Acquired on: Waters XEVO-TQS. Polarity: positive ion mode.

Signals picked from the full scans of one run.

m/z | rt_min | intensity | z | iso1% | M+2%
401.843 | 8.94 | 9.8e6 | - | - | -
666.592 | 8.94 | 8.9e6 | - | - | -
445.693 | 8.94 | 7.5e6 | - | - | -
622.618 | 8.96 | 9.3e6 | - | - | -
709.669 | 8.96 | 8.2e6 | - | - | -
446.461 | 8.98 | 8.4e6 | - | - | -
150.381 | 9.01 | 1.1e7 | - | - | -
490.501 | 9.01 | 1.1e7 | - | - | -
752.234 | 9.05 | 9.3e6 | - | - | -
750.378 | 9.07 | 1.0e7 | - | - | -
326.049 | 9.08 | 9.2e6 | - | - | -
326.561 | 9.10 | 1.0e7 | - | - | -
178.678 | 9.12 | 1.2e7 | - | - | -
178.614 | 9.14 | 1.1e7 | - | - | -
752.170 | 9.23 | 1.1e7 | - | - | -
612.377 | 9.26 | 1.1e7 | - | - | -
687.523 | 9.84 | 1.1e7 | - | - | -
687.715 | 10.30 | 1.2e7 | - | - | -
798.639 | 10.32 | 1.2e7 | - | - | -
834.930 | 10.35 | 1.2e7 | - | - | -
570.003 | 10.46 | 1.2e7 | - | - | -
751.210 | 10.48 | 1.1e7 | - | - | -
687.395 | 10.53 | 1.2e7 | - | - | -
516.682 | 10.58 | 1.1e7 | - | - | -
537.485 | 10.81 | 1.2e7 | - | - | -
537.742 | 10.85 | 1.1e7 | - | - | -
91.159 | 11.01 | 1.2e7 | - | - | -
798.831 | 11.04 | 1.1e7 | - | - | -
537.805 | 11.06 | 1.1e7 | - | - | -
570.067 | 11.08 | 1.2e7 | - | - | -
799.023 | 11.08 | 1.2e7 | - | - | -
460.543 | 11.10 | 1.2e7 | - | - | -
537.549 | 11.10 | 1.1e7 | - | - | -
761.131 | 11.11 | 1.2e7 | - | - | -
687.331 | 11.11 | 1.2e7 | - | - | -
798.575 | 11.13 | 1.2e7 | - | - | -
799.151 | 11.15 | 1.2e7 | - | - | -
91.031 | 11.29 | 1.2e7 | - | - | -
460.095 | 11.31 | 1.2e7 | - | - | -
537.485 | 11.41 | 1.1e7 | - | - | -
